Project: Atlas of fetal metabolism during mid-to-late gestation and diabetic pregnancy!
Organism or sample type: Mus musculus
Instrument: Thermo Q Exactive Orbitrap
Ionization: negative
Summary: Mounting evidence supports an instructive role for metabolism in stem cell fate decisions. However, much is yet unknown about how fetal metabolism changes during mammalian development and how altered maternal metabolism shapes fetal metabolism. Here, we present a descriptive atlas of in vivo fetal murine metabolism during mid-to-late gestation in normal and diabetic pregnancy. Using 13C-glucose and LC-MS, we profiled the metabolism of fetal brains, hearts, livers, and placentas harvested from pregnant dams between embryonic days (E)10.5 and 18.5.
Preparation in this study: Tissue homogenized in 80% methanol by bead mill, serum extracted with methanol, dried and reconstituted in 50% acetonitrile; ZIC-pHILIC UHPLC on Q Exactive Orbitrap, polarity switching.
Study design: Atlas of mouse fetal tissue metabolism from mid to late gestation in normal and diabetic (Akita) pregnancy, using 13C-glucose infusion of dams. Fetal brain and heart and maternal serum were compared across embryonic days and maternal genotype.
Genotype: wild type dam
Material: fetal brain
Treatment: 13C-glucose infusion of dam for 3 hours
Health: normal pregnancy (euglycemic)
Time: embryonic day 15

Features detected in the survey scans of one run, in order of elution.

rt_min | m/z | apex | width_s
16.68 | 458.8271 | 2.2e4 | 24
16.68 | 152.0341 | 1.9e4 | 454
16.73 | 456.8332 | 1.9e5 | 17
16.73 | 101.0107 | 1.8e5 | 20
16.73 | 100.9729 | 1.6e5 | 24
16.73 | 363.8591 | 1.6e5 | 14
16.73 | 123.0019 | 1.0e5 | 10
16.73 | 500.8234 | 7.9e4 | 14
16.73 | 82.9732 | 6.2e4 | 20
16.73 | 372.8770 | 5.5e4 | 14
16.73 | 394.8588 | 5.4e4 | 14
16.73 | 328.8873 | 5.3e4 | 14
16.73 | 178.9744 | 4.0e4 | 69
16.73 | 84.9893 | 3.1e4 | 27
16.73 | 167.0131 | 3.0e4 | 14
16.73 | 188.9654 | 3.0e4 | 21
16.73 | 144.9541 | 2.4e4 | 58
16.73 | 141.0210 | 2.3e4 | 14
16.73 | 184.9932 | 2.2e4 | 20
16.73 | 144.9928 | 2.1e4 | 24
16.73 | 99.0049 | 1.6e4 | 31
16.79 | 538.7785 | 1.2e5 | 10
16.79 | 100.9949 | 1.2e5 | 20
16.79 | 122.9802 | 6.9e4 | 21
16.79 | 312.8744 | 4.7e4 | 17
16.79 | 253.9054 | 3.8e4 | 17
16.79 | 293.8979 | 3.4e4 | 14
16.79 | 204.8791 | 3.1e4 | 14
16.84 | 222.9229 | 1.9e5 | 20
16.84 | 187.9332 | 1.7e5 | 20
16.84 | 178.9328 | 1.4e5 | 20
16.84 | 388.8510 | 9.2e4 | 14
16.84 | 328.8484 | 8.3e4 | 14
16.84 | 266.9130 | 6.6e4 | 20
16.84 | 156.9070 | 3.2e4 | 55
16.84 | 166.9351 | 3.0e4 | 27
16.90 | 404.8247 | 1.9e5 | 21
16.90 | 344.8223 | 1.2e5 | 27
16.90 | 564.7182 | 1.1e5 | 17
16.90 | 426.8066 | 8.7e4 | 24
16.90 | 158.9489 | 7.7e4 | 28
16.90 | 466.7599 | 7.6e4 | 14
16.90 | 269.8797 | 6.3e4 | 17
16.90 | 602.6741 | 5.8e4 | 14
16.90 | 306.8667 | 5.8e4 | 17
16.90 | 400.7887 | 5.6e4 | 38
16.90 | 116.9481 | 5.2e4 | 35
16.90 | 72.9603 | 5.2e4 | 24
16.90 | 216.9299 | 5.1e4 | 24
16.90 | 163.9354 | 4.8e4 | 28
16.90 | 526.7626 | 3.6e4 | 14
16.90 | 406.8230 | 3.5e4 | 17
16.90 | 444.7785 | 3.3e4 | 38
16.90 | 184.9867 | 3.0e4 | 76
16.90 | 180.9509 | 2.9e4 | 34
16.90 | 366.8686 | 2.6e4 | 17
16.90 | 224.0820 | 2.4e4 | 69
16.96 | 480.7361 | 2.0e5 | 45
16.96 | 238.8969 | 2.0e5 | 27
16.96 | 161.9562 | 1.9e5 | 28
16.96 | 442.7808 | 1.5e5 | 34
16.96 | 116.9535 | 1.5e5 | 17
16.96 | 244.9309 | 1.1e5 | 31
16.96 | 580.6928 | 1.0e5 | 45
16.96 | 160.9701 | 1.0e5 | 31
16.96 | 72.9750 | 9.4e4 | 28
16.96 | 284.8849 | 8.2e4 | 27
16.96 | 116.9661 | 7.5e4 | 21
16.96 | 203.9073 | 7.4e4 | 31
16.96 | 542.7365 | 7.3e4 | 42
16.96 | 160.9408 | 7.2e4 | 31
16.96 | 482.7342 | 7.1e4 | 42
16.96 | 504.7809 | 6.6e4 | 24
16.96 | 138.8961 | 5.6e4 | 34
16.96 | 360.8350 | 5.1e4 | 24
16.96 | 138.9344 | 5.1e4 | 28
16.96 | 642.6925 | 4.9e4 | 41
16.96 | 138.9827 | 4.8e4 | 31
16.96 | 680.6478 | 4.6e4 | 45
16.96 | 240.8950 | 2.9e4 | 27
16.96 | 139.9920 | 2.5e4 | 34
16.96 | 182.9798 | 2.5e4 | 76
17.02 | 116.9927 | 1.8e5 | 38
17.02 | 116.9621 | 1.7e5 | 21
17.02 | 97.9824 | 1.5e5 | 35
17.02 | 422.7967 | 1.2e5 | 27
17.02 | 134.9687 | 1.1e5 | 38
17.02 | 558.7107 | 1.0e5 | 55
17.02 | 460.7528 | 9.1e4 | 31
17.02 | 156.9383 | 8.9e4 | 94
17.02 | 160.9547 | 7.6e4 | 14
17.02 | 620.7106 | 6.8e4 | 59
17.02 | 119.0003 | 6.8e4 | 27
17.02 | 376.8090 | 5.6e4 | 24
17.02 | 522.7523 | 5.5e4 | 28
17.02 | 202.9169 | 5.0e4 | 66
17.02 | 618.6481 | 4.9e4 | 45
17.02 | 660.6650 | 4.6e4 | 45
17.02 | 182.9092 | 4.4e4 | 20
17.02 | 266.0100 | 4.2e4 | 90
17.02 | 114.9789 | 3.4e4 | 35
17.02 | 224.8825 | 3.2e4 | 21
17.02 | 604.7365 | 3.2e4 | 31
17.02 | 780.6030 | 3.2e4 | 42
17.02 | 482.7985 | 2.8e4 | 20
17.02 | 72.9761 | 2.7e4 | 31
17.02 | 302.8567 | 2.5e4 | 14
17.02 | 95.9944 | 2.2e4 | 28
17.02 | 620.6458 | 2.1e4 | 52
17.08 | 414.7648 | 2.0e5 | 49
17.08 | 242.8943 | 2.0e5 | 24
17.08 | 536.7284 | 1.8e5 | 28
17.08 | 115.9742 | 1.7e5 | 27
17.08 | 496.7102 | 1.6e5 | 55
17.08 | 376.7701 | 1.6e5 | 20
17.08 | 256.8692 | 1.6e5 | 21
17.08 | 520.7544 | 1.4e5 | 34
17.08 | 382.8430 | 1.4e5 | 27
17.08 | 360.8611 | 1.3e5 | 21
17.08 | 240.8566 | 1.3e5 | 24
17.08 | 400.8146 | 1.2e5 | 21
17.08 | 285.8534 | 1.0e5 | 27
17.08 | 301.8273 | 9.4e4 | 21
17.08 | 430.7386 | 8.6e4 | 24
17.08 | 174.9229 | 8.6e4 | 21
17.08 | 194.9481 | 8.5e4 | 49
17.08 | 416.7627 | 8.5e4 | 31
17.08 | 98.9472 | 8.3e4 | 24
17.08 | 636.6841 | 8.3e4 | 24
17.08 | 476.7262 | 7.5e4 | 20
17.08 | 574.6842 | 7.2e4 | 20
17.08 | 498.7728 | 6.3e4 | 20
17.08 | 100.9632 | 6.2e4 | 35
17.08 | 179.9095 | 5.9e4 | 24
17.08 | 196.9249 | 5.7e4 | 21
17.08 | 202.9004 | 5.3e4 | 20
17.08 | 696.6221 | 5.3e4 | 45
17.08 | 638.6821 | 5.2e4 | 21
17.08 | 514.6819 | 5.1e4 | 24
17.08 | 159.9641 | 4.9e4 | 31
17.08 | 576.6820 | 4.3e4 | 21
17.08 | 182.9959 | 4.2e4 | 90
17.08 | 219.8812 | 3.9e4 | 20
17.08 | 577.6880 | 3.7e4 | 28
17.08 | 578.6861 | 3.7e4 | 21
17.08 | 176.9375 | 3.6e4 | 52
17.08 | 280.8493 | 3.5e4 | 21
17.08 | 362.8594 | 3.4e4 | 17
17.08 | 220.8489 | 3.3e4 | 35
17.08 | 179.9284 | 3.2e4 | 20
17.08 | 115.0152 | 3.1e4 | 38
17.08 | 500.7706 | 3.0e4 | 24
17.08 | 341.8194 | 3.0e4 | 31
17.08 | 720.6668 | 2.9e4 | 21
17.08 | 276.8943 | 2.8e4 | 28
17.08 | 158.9102 | 2.8e4 | 34
17.08 | 614.6377 | 2.7e4 | 27
17.08 | 401.7828 | 2.7e4 | 14
17.08 | 340.8290 | 2.7e4 | 20
17.08 | 497.7412 | 2.4e4 | 35
17.08 | 240.8627 | 2.3e4 | 24
17.08 | 636.6198 | 2.2e4 | 49
17.08 | 118.9419 | 1.9e4 | 31
17.08 | 125.9584 | 1.9e4 | 69
17.13 | 116.9626 | 1.9e5 | 21
17.13 | 474.7284 | 1.9e5 | 20
17.13 | 116.9544 | 1.8e5 | 21
17.13 | 172.9159 | 1.2e5 | 94
17.13 | 161.0018 | 1.1e5 | 31
17.13 | 72.9847 | 1.0e5 | 31
17.13 | 160.8935 | 1.0e5 | 27
17.13 | 512.6835 | 9.9e4 | 24
17.13 | 72.9516 | 9.0e4 | 27
17.13 | 596.6662 | 9.0e4 | 48
17.13 | 658.6665 | 7.9e4 | 52
17.13 | 160.9276 | 7.9e4 | 38
17.13 | 232.9043 | 7.7e4 | 31
17.13 | 498.7082 | 7.7e4 | 52
17.13 | 198.9776 | 7.5e4 | 24
17.13 | 538.7265 | 7.2e4 | 20
17.13 | 198.8290 | 7.0e4 | 28
17.13 | 116.9633 | 7.0e4 | 52
17.13 | 198.9344 | 6.9e4 | 27
17.13 | 72.9620 | 6.8e4 | 24
17.13 | 236.7626 | 6.0e4 | 24
17.13 | 154.9645 | 5.3e4 | 28
17.13 | 154.9349 | 5.2e4 | 27
17.13 | 72.9702 | 5.2e4 | 28
17.13 | 236.8993 | 5.2e4 | 24
17.13 | 154.8627 | 5.2e4 | 28
17.13 | 340.8123 | 5.1e4 | 17
17.13 | 612.6395 | 4.7e4 | 24
17.13 | 634.6216 | 4.6e4 | 28
17.13 | 141.9534 | 4.4e4 | 24
17.13 | 598.6646 | 4.3e4 | 52
17.13 | 150.9581 | 4.2e4 | 55
17.13 | 432.7365 | 3.9e4 | 31
17.13 | 598.7284 | 3.9e4 | 21
17.13 | 440.7687 | 3.9e4 | 17
17.13 | 74.9725 | 3.8e4 | 24
17.13 | 676.6382 | 3.3e4 | 24
17.13 | 72.9649 | 3.1e4 | 31
17.13 | 140.0175 | 2.8e4 | 24
17.13 | 567.6956 | 2.7e4 | 41
17.13 | 134.9241 | 2.7e4 | 55
17.13 | 139.9298 | 2.6e4 | 28
17.13 | 552.6758 | 2.6e4 | 45
17.13 | 118.9703 | 2.5e4 | 31
17.13 | 736.6398 | 2.5e4 | 49
17.13 | 138.9901 | 2.4e4 | 34
17.13 | 118.9906 | 2.3e4 | 20
17.13 | 96.0094 | 2.3e4 | 35
17.13 | 617.6741 | 2.1e4 | 13
17.13 | 103.9976 | 2.0e4 | 283
17.13 | 609.6871 | 2.0e4 | 41
17.13 | 118.9215 | 2.0e4 | 17
17.13 | 226.9532 | 1.8e4 | 62
17.13 | 158.9360 | 1.6e4 | 87
17.19 | 160.9249 | 1.0e5 | 35
17.19 | 72.9612 | 9.5e4 | 24
17.19 | 116.9524 | 7.4e4 | 34
17.19 | 116.9497 | 6.9e4 | 17
17.19 | 198.8721 | 6.5e4 | 28
17.19 | 116.9672 | 6.4e4 | 31
17.19 | 159.0051 | 6.3e4 | 48
17.19 | 674.6400 | 5.3e4 | 52
17.19 | 198.8943 | 5.1e4 | 24
17.19 | 97.9635 | 4.6e4 | 35
17.19 | 154.8923 | 4.4e4 | 20
17.19 | 238.8843 | 3.6e4 | 28
17.19 | 736.5762 | 3.5e4 | 21
17.19 | 130.9738 | 3.5e4 | 42
17.19 | 536.7018 | 3.3e4 | 48
17.19 | 698.6198 | 3.2e4 | 41
17.19 | 734.5780 | 3.2e4 | 48
17.19 | 509.7314 | 2.9e4 | 41
17.19 | 628.6649 | 2.9e4 | 24
17.19 | 627.6658 | 2.7e4 | 20
17.19 | 139.9557 | 2.7e4 | 28
17.19 | 517.7183 | 2.7e4 | 27
17.19 | 834.5332 | 2.6e4 | 21
17.19 | 818.5605 | 2.4e4 | 41
17.19 | 570.6999 | 2.4e4 | 31
17.19 | 95.9736 | 2.3e4 | 28
17.19 | 756.5585 | 1.9e4 | 42
17.25 | 116.9257 | 1.5e5 | 31
17.25 | 182.9349 | 6.6e4 | 28
17.25 | 160.8959 | 4.9e4 | 35
17.25 | 72.9523 | 4.9e4 | 45
17.25 | 569.7000 | 3.3e4 | 14
17.25 | 758.6222 | 3.2e4 | 24
17.25 | 520.7269 | 3.0e4 | 31
17.25 | 619.6785 | 2.2e4 | 31
17.30 | 306.0757 | 1.6e4 | 203
17.36 | 582.6906 | 3.7e4 | 49
17.36 | 664.6736 | 2.8e4 | 18
17.36 | 500.7456 | 2.5e4 | 28
17.36 | 702.6298 | 2.4e4 | 31
17.36 | 662.6670 | 2.0e4 | 35
17.36 | 802.5858 | 1.8e4 | 31
17.36 | 650.6779 | 1.7e4 | 35
17.36 | 840.5381 | 1.7e4 | 38
17.36 | 644.6910 | 1.6e4 | 28
17.36 | 604.6723 | 1.5e4 | 21
17.42 | 182.8983 | 8.2e4 | 45
17.42 | 95.0035 | 1.9e4 | 94
17.42 | 878.4958 | 1.8e4 | 18
17.42 | 91.0298 | 1.5e4 | 365
17.48 | 584.6893 | 1.4e4 | 35
17.54 | 620.6759 | 1.2e4 | 24
17.60 | 182.9550 | 7.7e4 | 143
17.60 | 72.9852 | 1.5e4 | 34
17.65 | 796.5785 | 2.1e4 | 49
17.65 | 184.9514 | 2.0e4 | 27
17.65 | 516.7201 | 1.6e4 | 21
17.65 | 616.6750 | 1.5e4 | 31
17.65 | 440.7694 | 1.1e4 | 17
17.65 | 235.1206 | 1.1e4 | 63
17.71 | 185.0270 | 3.0e4 | 112
17.71 | 583.6913 | 1.4e4 | 17
17.71 | 534.7109 | 1.3e4 | 21
17.71 | 617.6732 | 1.3e4 | 14
17.71 | 325.1837 | 1.2e4 | 235
17.71 | 670.6729 | 1.1e4 | 28
17.71 | 525.7052 | 1.1e4 | 14
17.77 | 470.7602 | 2.0e4 | 24
17.77 | 161.0034 | 2.0e4 | 41
17.77 | 184.8952 | 1.9e4 | 48
17.77 | 401.7833 | 1.5e4 | 28
17.83 | 396.7952 | 2.1e4 | 31
17.83 | 272.8371 | 1.7e4 | 27
17.83 | 117.9533 | 1.6e4 | 49
17.83 | 161.9434 | 1.4e4 | 24
17.83 | 522.7254 | 1.4e4 | 34
17.83 | 514.7087 | 1.4e4 | 24
17.83 | 518.7331 | 1.1e4 | 17
17.88 | 314.8503 | 2.9e4 | 45
17.88 | 336.8080 | 2.8e4 | 31
17.88 | 294.8508 | 2.7e4 | 31
17.88 | 370.8040 | 2.1e4 | 34
17.88 | 354.8182 | 1.5e4 | 24
17.88 | 270.8481 | 1.3e4 | 24
17.88 | 454.7876 | 1.2e4 | 21
17.88 | 157.9391 | 1.0e4 | 42
17.94 | 183.0300 | 5.7e4 | 45
17.94 | 376.7988 | 3.5e4 | 31
17.94 | 498.7354 | 2.0e4 | 38
17.94 | 392.7738 | 1.5e4 | 27
17.94 | 240.8823 | 1.3e4 | 31
17.94 | 403.9216 | 1.1e4 | 21
17.94 | 269.0539 | 1.1e4 | 31
17.94 | 480.7801 | 1.1e4 | 35
17.94 | 332.8506 | 1.1e4 | 21
17.94 | 474.7751 | 1.0e4 | 18
18.00 | 254.8621 | 5.7e4 | 38
18.00 | 360.8243 | 3.8e4 | 31
18.00 | 298.8760 | 3.3e4 | 28
18.00 | 442.7674 | 2.3e4 | 28
18.00 | 380.8215 | 2.0e4 | 49
18.00 | 266.8922 | 1.7e4 | 28
18.00 | 256.8953 | 1.6e4 | 35
18.00 | 466.7601 | 1.5e4 | 21
18.00 | 324.8553 | 1.4e4 | 42
18.00 | 256.8626 | 1.3e4 | 25
18.00 | 190.8908 | 1.3e4 | 38
18.00 | 354.8300 | 1.2e4 | 14
18.00 | 458.7420 | 1.2e4 | 13
18.00 | 365.9659 | 1.1e4 | 35
18.05 | 278.8769 | 5.0e4 | 28
18.05 | 216.9303 | 4.6e4 | 35
18.05 | 448.7888 | 2.7e4 | 31
18.05 | 320.8332 | 2.7e4 | 31
18.05 | 426.7945 | 2.1e4 | 28
18.05 | 482.7608 | 1.5e4 | 38
18.05 | 426.8076 | 1.3e4 | 17
18.05 | 94.9689 | 1.3e4 | 85
18.05 | 364.8479 | 1.3e4 | 25
18.05 | 458.8000 | 1.2e4 | 45
18.05 | 192.9148 | 1.2e4 | 49
18.05 | 222.9228 | 1.1e4 | 46
18.05 | 306.8667 | 1.0e4 | 14
18.05 | 343.9582 | 1.0e4 | 14
18.05 | 135.0649 | 1.0e4 | 176
18.11 | 326.8507 | 6.8e4 | 31
18.11 | 210.9253 | 4.9e4 | 42
18.11 | 222.9100 | 3.7e4 | 28
18.11 | 344.8507 | 3.0e4 | 46
18.11 | 366.8432 | 2.6e4 | 28
18.11 | 250.9182 | 2.0e4 | 39
18.11 | 352.8402 | 1.4e4 | 46
18.11 | 280.8748 | 1.3e4 | 17
18.11 | 328.8491 | 1.3e4 | 29
18.11 | 332.8649 | 1.2e4 | 28
18.11 | 386.8255 | 1.2e4 | 14
18.11 | 408.8067 | 9.9e3 | 18
18.17 | 270.8926 | 5.2e4 | 43
18.17 | 282.9026 | 2.1e4 | 32
18.17 | 174.9171 | 1.8e4 | 43
18.17 | 322.8705 | 1.5e4 | 43
18.17 | 432.8148 | 1.3e4 | 22
18.17 | 196.9313 | 1.1e4 | 32
18.17 | 224.9082 | 1.0e4 | 29
18.23 | 244.9052 | 1.0e5 | 43
18.23 | 182.8972 | 7.9e4 | 18
18.23 | 238.8884 | 6.5e4 | 53
18.23 | 310.8770 | 4.6e4 | 54
18.23 | 288.8945 | 3.2e4 | 287
18.23 | 184.8933 | 2.6e4 | 18
18.23 | 370.8518 | 2.4e4 | 36
18.23 | 330.8590 | 2.0e4 | 50
18.23 | 240.9212 | 1.6e4 | 43
18.23 | 410.8212 | 1.5e4 | 32
18.23 | 292.8746 | 1.4e4 | 29
18.23 | 327.9843 | 1.2e4 | 43
18.23 | 240.8891 | 1.2e4 | 54
18.23 | 287.9921 | 1.1e4 | 46
18.23 | 264.9011 | 9.9e3 | 43
18.29 | 304.8600 | 2.0e4 | 43
18.29 | 350.8692 | 1.6e4 | 64
18.29 | 316.8919 | 1.2e4 | 190
18.29 | 476.8159 | 1.1e4 | 21
18.35 | 154.9460 | 2.0e4 | 29
18.35 | 178.9022 | 1.9e4 | 151
18.35 | 392.8337 | 1.7e4 | 64
18.35 | 184.9513 | 1.5e4 | 21
18.41 | 183.0277 | 7.5e4 | 46
18.41 | 182.9909 | 6.8e4 | 88
18.41 | 95.0037 | 1.5e4 | 137
18.41 | 96.9587 | 1.4e4 | 348
18.41 | 94.9824 | 1.1e4 | 71
18.47 | 162.9592 | 2.9e4 | 190
18.47 | 83.9927 | 1.1e4 | 290
18.53 | 140.9768 | 8.3e4 | 307
18.53 | 182.9563 | 6.0e4 | 57
18.53 | 171.9591 | 1.3e4 | 130
18.59 | 122.9662 | 2.1e5 | 303
18.59 | 182.8986 | 8.1e4 | 21
18.59 | 300.9160 | 1.3e4 | 249
18.65 | 184.9667 | 1.0e5 | 317
18.65 | 206.9487 | 6.0e4 | 224
